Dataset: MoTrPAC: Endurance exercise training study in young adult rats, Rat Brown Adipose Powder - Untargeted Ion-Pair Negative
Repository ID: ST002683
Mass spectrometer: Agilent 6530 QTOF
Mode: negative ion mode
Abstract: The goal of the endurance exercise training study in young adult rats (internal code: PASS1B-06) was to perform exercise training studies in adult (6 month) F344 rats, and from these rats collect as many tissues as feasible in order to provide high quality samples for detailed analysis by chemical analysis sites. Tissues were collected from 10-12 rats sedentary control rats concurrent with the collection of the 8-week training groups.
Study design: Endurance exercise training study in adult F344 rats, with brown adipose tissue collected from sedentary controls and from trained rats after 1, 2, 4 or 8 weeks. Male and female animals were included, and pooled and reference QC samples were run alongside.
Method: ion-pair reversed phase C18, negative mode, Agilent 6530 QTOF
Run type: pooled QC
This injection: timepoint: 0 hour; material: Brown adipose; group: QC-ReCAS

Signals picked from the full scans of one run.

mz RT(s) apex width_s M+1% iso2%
330.195 767 1.7e3 6 - -
491.026 768 2.2e3 22 - -
546.038 768 1.8e3 12 - -
128.949 768 1.7e3 6 - -
665.046 769 2.0e3 17 - -
675.037 769 1.9e3 4 - -
531.021 770 3.7e3 76 - -
451.027 770 2.4e3 23 - -
431.289 770 2.3e3 11 - -
477.027 770 2.2e3 25 - -
601.035 770 2.1e3 23 - -
409.000 770 1.8e3 12 - -
603.036 771 2.6e3 19 - -
359.000 771 1.9e3 15 - -
557.034 772 3.0e3 22 - -
437.018 772 2.7e3 52 - -
503.027 772 2.6e3 10 - -
425.339 772 2.2e3 8 - -
459.020 772 1.9e3 10 - -
403.011 772 1.9e3 22 - -
581.027 773 3.3e3 18 - -
659.037 773 2.9e3 25 - -
439.014 773 2.2e3 22 - -
559.032 774 3.5e3 30 - -
401.338 774 3.0e3 5 42 -
400.245 774 2.6e3 5 - -
417.013 774 2.2e3 46 - -
512.029 774 1.8e3 7 - -
667.041 774 1.8e3 14 - -
427.020 774 1.7e3 10 - -
447.018 775 2.6e3 22 - -
409.007 775 2.2e3 15 - -
583.031 776 3.4e3 9 - -
779.047 776 1.8e3 9 - -
493.024 777 3.3e3 27 32 -
469.028 777 3.2e3 12 - -
521.028 777 2.3e3 9 - -
391.003 777 2.2e3 39 - -
445.016 777 2.0e3 19 - -
507.028 778 2.7e3 10 - -
667.034 778 2.5e3 10 - -
391.008 778 2.0e3 19 - -
457.022 778 2.0e3 21 - -
401.010 778 1.9e3 10 - -
443.021 778 1.9e3 13 - -
640.034 778 1.8e3 5 - -
765.043 778 1.8e3 21 - -
577.029 779 4.3e3 68 - -
529.024 779 3.8e3 47 - -
701.039 779 2.7e3 15 - -
697.041 779 2.5e3 17 - -
687.034 779 2.3e3 20 - -
461.019 779 2.2e3 35 - -
415.013 779 1.9e3 47 - -
558.328 780 5.7e3 6 39 -
455.014 780 4.3e3 44 - -
547.030 780 3.7e3 34 - -
573.033 780 3.4e3 24 - -
579.033 780 3.2e3 30 - -
465.018 780 3.1e3 9 - -
538.013 780 2.2e3 7 - -
555.353 780 2.1e3 5 - -
454.051 780 1.9e3 6 - -
1023.116 780 1.8e3 6 - -
526.031 780 1.7e3 22 - -
428.276 781 3.7e3 6 - -
515.027 781 3.2e3 30 - -
451.015 781 2.7e3 13 - -
585.036 781 2.6e3 33 - -
938.140 781 2.3e3 6 - -
729.035 781 2.2e3 12 - -
443.014 781 1.9e3 18 - -
1108.094 781 1.8e3 6 - -
389.007 781 1.7e3 15 - -
611.041 782 3.8e3 7 - -
421.014 782 2.2e3 41 - -
419.013 782 2.2e3 5 - -
383.010 782 1.9e3 20 - -
407.011 782 1.8e3 15 - -
525.030 783 3.1e3 21 - -
441.004 783 2.9e3 13 - -
433.010 783 2.8e3 27 - -
475.019 783 2.4e3 37 - -
449.018 783 2.4e3 40 - -
519.022 784 4.9e3 48 - -
553.026 784 3.6e3 53 - -
501.024 784 3.5e3 43 - -
491.013 784 3.1e3 15 - -
401.338 784 3.0e3 6 - -
483.021 784 2.9e3 6 - -
429.017 784 2.3e3 25 - -
381.004 784 2.2e3 20 - -
409.015 784 2.0e3 6 - -
584.025 784 1.9e3 15 - -
500.016 784 1.8e3 19 - -
517.020 785 3.1e3 39 - -
497.025 785 3.1e3 26 - -
699.034 785 2.8e3 9 - -
343.260 785 2.5e3 8 - -
369.000 785 1.8e3 25 - -
143.108 786 4.3e3 5 - -
513.025 786 3.7e3 50 50 -
679.038 786 3.2e3 27 - -
599.025 786 3.1e3 20 - -
435.008 786 2.9e3 11 - -
669.037 786 2.7e3 32 - -
542.332 786 2.1e3 5 - -
791.047 786 1.9e3 15 - -
505.014 787 5.2e3 50 - -
385.271 787 5.1e3 6 - -
617.034 787 4.0e3 30 - -
543.030 787 3.6e3 34 - -
467.300 787 3.3e3 7 - -
496.274 787 2.8e3 4 - -
747.045 787 2.5e3 9 53 -
731.040 787 2.4e3 21 - -
610.041 787 2.3e3 12 - -
470.269 787 2.2e3 5 - -
552.028 787 2.0e3 29 - -
332.182 787 2.0e3 4 - -
660.043 787 1.9e3 22 - -
583.036 788 4.3e3 13 - -
481.020 788 3.0e3 17 - -
489.019 788 3.0e3 25 - -
443.012 788 1.8e3 13 - -
407.280 788 1.8e3 9 - -
537.021 789 5.1e3 45 - -
497.019 789 3.4e3 6 - -
509.022 789 3.3e3 11 - -
499.018 789 3.2e3 61 - -
485.016 789 3.2e3 62 - -
503.014 789 3.1e3 49 - -
817.033 789 2.6e3 11 - -
439.013 789 2.4e3 8 - -
849.054 789 2.0e3 9 - -
877.044 789 1.9e3 15 - -
352.245 789 1.9e3 40 - -
714.038 789 1.8e3 10 - -
516.016 789 1.7e3 4 - -
487.020 790 5.1e3 42 - -
378.153 790 4.6e3 5 - -
435.014 790 3.4e3 23 - -
483.011 790 3.3e3 28 - -
521.022 790 2.9e3 13 - -
745.034 790 2.7e3 19 - -
375.180 790 2.5e3 5 - -
498.289 790 2.4e3 5 - -
558.328 790 2.3e3 4 - -
576.033 790 2.2e3 25 - -
630.035 790 2.0e3 15 - -
546.039 790 1.8e3 13 - -
635.035 791 3.3e3 38 52 -
511.019 791 3.2e3 28 - -
521.016 791 2.8e3 8 - -
441.007 791 2.6e3 23 - -
447.012 791 2.6e3 12 - -
403.010 791 2.0e3 11 - -
640.043 791 1.9e3 12 - -
558.031 791 1.7e3 34 - -
563.025 792 4.8e3 62 - -
597.032 792 4.5e3 32 58 -
515.023 792 4.3e3 28 - -
535.018 792 3.8e3 52 - -
465.013 792 3.6e3 21 - -
475.010 792 3.1e3 9 - -
507.019 792 3.0e3 24 - -
477.013 792 3.0e3 29 - -
457.012 792 2.7e3 32 - -
425.006 792 2.1e3 18 - -
897.036 792 1.9e3 18 - -
395.011 792 1.9e3 10 - -
871.037 792 1.9e3 7 - -
696.045 792 1.8e3 7 - -
574.025 792 1.7e3 9 - -
547.027 793 3.8e3 12 - -
517.016 793 3.8e3 33 - -
453.009 793 2.7e3 32 - -
590.026 793 2.1e3 14 - -
413.011 793 2.1e3 14 - -
871.057 793 2.0e3 19 - -
544.026 793 2.0e3 45 - -
812.005 793 2.0e3 13 - -
606.026 793 1.9e3 10 - -
929.057 793 1.7e3 34 - -
545.027 794 4.3e3 36 - -
621.031 794 4.2e3 59 51 -
467.017 794 3.3e3 49 - -
777.032 794 3.3e3 16 - -
451.011 794 2.3e3 14 - -
881.058 794 2.2e3 45 - -
363.005 794 1.8e3 13 - -
560.026 794 1.7e3 11 - -
551.025 795 5.4e3 57 - -
615.030 795 4.7e3 56 - -
575.024 795 4.3e3 47 - -
591.034 795 4.2e3 41 - -
479.022 795 3.4e3 41 - -
525.022 795 3.3e3 15 46 103
753.039 795 3.2e3 21 - -
511.301 795 2.8e3 5 - -
578.031 795 2.5e3 53 - -
562.032 795 2.2e3 45 - -
867.044 795 2.0e3 18 - -
655.038 796 4.3e3 38 - -
595.029 796 4.3e3 42 - -
651.037 796 4.2e3 24 - -
541.029 796 4.1e3 44 - -
585.027 796 3.8e3 22 - -
811.043 796 2.9e3 16 - -
594.032 796 2.8e3 32 - -
642.044 796 2.5e3 34 - -
626.039 796 2.4e3 47 - -
584.035 796 2.3e3 24 - -
518.017 796 2.1e3 42 - -
604.035 796 2.0e3 18 - -
475.017 796 2.0e3 4 - -
407.002 796 2.0e3 25 - -
568.024 796 1.9e3 39 - -
889.056 796 1.8e3 24 - -
559.026 797 4.0e3 44 54 104
841.041 797 3.1e3 14 - -
799.041 797 3.0e3 16 - -
463.007 797 2.9e3 23 - -
497.022 797 2.7e3 13 - -
580.037 797 2.5e3 28 - -
845.050 797 2.2e3 7 - -
590.033 797 2.1e3 42 - -
536.010 797 2.0e3 8 - -
899.047 797 1.9e3 12 - -
554.019 797 1.8e3 24 - -
911.044 797 1.7e3 9 - -
657.035 798 4.3e3 20 - -
759.034 798 4.1e3 21 - -
646.035 798 3.0e3 23 - -
672.043 798 2.7e3 43 - -
419.001 798 2.5e3 18 - -
702.035 798 2.5e3 19 - -
592.028 798 2.3e3 13 - -
744.052 798 2.1e3 12 - -
674.043 798 2.1e3 8 - -
427.006 798 1.9e3 23 - -
732.055 798 1.7e3 15 - -
567.021 799 4.2e3 65 - -
515.014 799 4.1e3 25 45 -
571.023 799 3.8e3 68 - -
719.040 799 3.6e3 30 52 -
757.044 799 3.4e3 14 - -
815.046 799 2.8e3 24 - -
602.035 799 2.6e3 21 - -
624.036 799 2.5e3 27 - -
481.013 799 2.4e3 18 - -
716.040 799 2.2e3 11 - -
447.005 799 2.1e3 19 - -
576.031 799 2.0e3 21 - -
556.020 799 1.8e3 21 - -
583.027 800 5.5e3 37 - -
309.101 800 5.4e3 5 - -
625.033 800 4.8e3 47 - -
473.008 800 4.7e3 46 - -
581.024 800 4.4e3 50 - -
593.031 800 4.2e3 62 - -
491.008 800 3.2e3 16 - -
493.016 800 3.0e3 13 - -
853.050 800 3.0e3 43 - -
702.048 800 2.5e3 27 - -
570.029 800 2.5e3 35 - -
566.025 800 2.5e3 26 - -
879.049 800 2.4e3 18 - -
381.000 800 2.3e3 24 - -
439.008 800 2.2e3 6 - -
618.027 800 2.1e3 26 - -
750.047 800 1.8e3 22 - -
587.019 801 5.7e3 37 - -
629.034 801 5.2e3 35 - -
533.020 801 4.4e3 16 - -
841.052 801 3.7e3 33 - -
543.021 801 3.5e3 28 - -
795.042 801 3.2e3 26 - -
471.011 801 2.8e3 37 - -
855.052 801 2.7e3 48 - -
437.004 801 2.3e3 15 - -
736.054 801 2.1e3 18 - -
552.025 801 1.9e3 9 - -
915.054 801 1.8e3 45 - -
808.056 801 1.8e3 11 - -
449.016 801 1.8e3 7 - -
637.028 802 4.6e3 19 - -
607.032 802 4.5e3 39 - -
565.029 802 4.4e3 38 - -
653.031 802 3.9e3 35 - -
589.033 802 3.8e3 50 - -
598.034 802 3.2e3 36 - -
582.024 802 3.1e3 31 - -
495.013 802 3.0e3 18 - -
459.006 802 2.9e3 18 - -
656.046 802 2.8e3 44 - -
688.041 802 2.6e3 30 - -
588.031 802 2.3e3 25 - -
421.005 802 2.0e3 11 - -
762.040 802 2.0e3 15 - -
572.023 802 1.9e3 33 - -
538.022 802 1.9e3 43 - -
601.030 803 5.9e3 30 - -
579.027 803 4.8e3 34 - -
599.023 803 4.7e3 49 - -
659.036 803 4.5e3 41 - -
549.022 803 4.2e3 44 - -
649.029 803 4.0e3 33 - -
573.021 803 3.9e3 31 - -
603.031 803 3.5e3 25 - -
815.055 803 3.2e3 8 - -
521.013 803 3.0e3 6 - -
712.042 803 2.5e3 20 - -
698.044 803 2.5e3 20 - -
550.020 803 2.4e3 40 - -
871.051 803 2.4e3 9 - -
413.004 803 2.0e3 22 - -
449.009 803 1.9e3 13 - -
538.013 803 1.8e3 16 - -
546.022 803 1.7e3 25 - -
569.024 804 5.6e3 54 - -
661.033 804 5.1e3 53 58 -
555.015 804 5.0e3 39 - -
673.039 804 4.8e3 39 - -
613.026 804 4.5e3 66 - -
523.012 804 4.0e3 40 - -
703.039 804 3.9e3 44 - -
835.049 804 3.3e3 38 58 -
612.036 804 3.2e3 24 - -
847.048 804 3.1e3 32 - -
525.012 804 2.4e3 22 - -
708.041 804 2.4e3 16 - -
752.046 804 2.2e3 17 - -
654.046 804 2.2e3 13 - -
857.049 804 2.2e3 24 - -
879.061 804 2.1e3 29 - -
536.020 804 1.8e3 9 - -
417.004 804 1.7e3 19 - -
651.027 805 5.8e3 37 - -
823.047 805 3.9e3 34 - -
783.052 805 3.9e3 37 - -
541.011 805 3.4e3 29 - -
648.037 805 3.0e3 27 - -
851.051 805 2.8e3 44 - -
740.044 805 2.5e3 14 - -
532.023 805 2.1e3 31 - -
435.007 805 2.1e3 7 - -
558.020 805 1.9e3 6 - -
812.036 805 1.9e3 18 - -
947.059 805 1.7e3 21 - -
669.031 806 5.0e3 24 - -
585.015 806 3.6e3 33 - -
449.151 806 3.5e3 4 - -
596.027 806 3.3e3 8 - -
602.027 806 2.8e3 26 - -
640.040 806 2.7e3 21 - -
654.037 806 2.6e3 36 - -
401.005 806 2.5e3 25 - -
638.040 806 2.4e3 31 - -
714.045 806 2.4e3 8 - -
439.002 806 2.2e3 18 - -
885.059 806 2.1e3 28 - -
826.041 806 2.0e3 17 - -
442.292 806 2.0e3 5 - -
443.004 806 1.8e3 15 - -
663.029 807 4.9e3 55 - -
757.040 807 4.7e3 46 55 -
458.240 807 4.2e3 6 - -
795.043 807 4.0e3 28 - -
777.041 807 4.0e3 50 - -
591.021 807 3.9e3 23 - -
821.046 807 3.6e3 33 - -
837.050 807 3.6e3 46 - -
603.021 807 3.6e3 23 - -
730.048 807 3.3e3 25 - -
610.032 807 2.9e3 42 - -
528.065 807 2.8e3 6 - -
877.065 807 2.7e3 10 - -
859.051 807 2.5e3 46 - -
861.056 807 2.5e3 30 - -
891.054 807 2.2e3 29 - -
748.044 807 2.2e3 11 - -
606.036 807 2.0e3 16 - -
800.055 807 1.9e3 26 - -
919.045 807 1.9e3 11 - -
368.996 807 1.8e3 11 - -
909.061 807 1.7e3 27 - -
633.031 808 6.1e3 43 50 -
697.038 808 5.5e3 32 51 -
709.035 808 5.4e3 49 56 -
631.029 808 5.1e3 37 57 -
675.037 808 5.0e3 37 - -
689.036 808 4.6e3 51 - -
649.020 808 4.6e3 28 - -
701.036 808 4.5e3 30 - -
643.035 808 4.4e3 35 - -
514.286 808 4.2e3 5 - -
639.034 808 3.9e3 57 - -
664.029 808 3.4e3 35 - -
839.048 808 3.3e3 42 - -
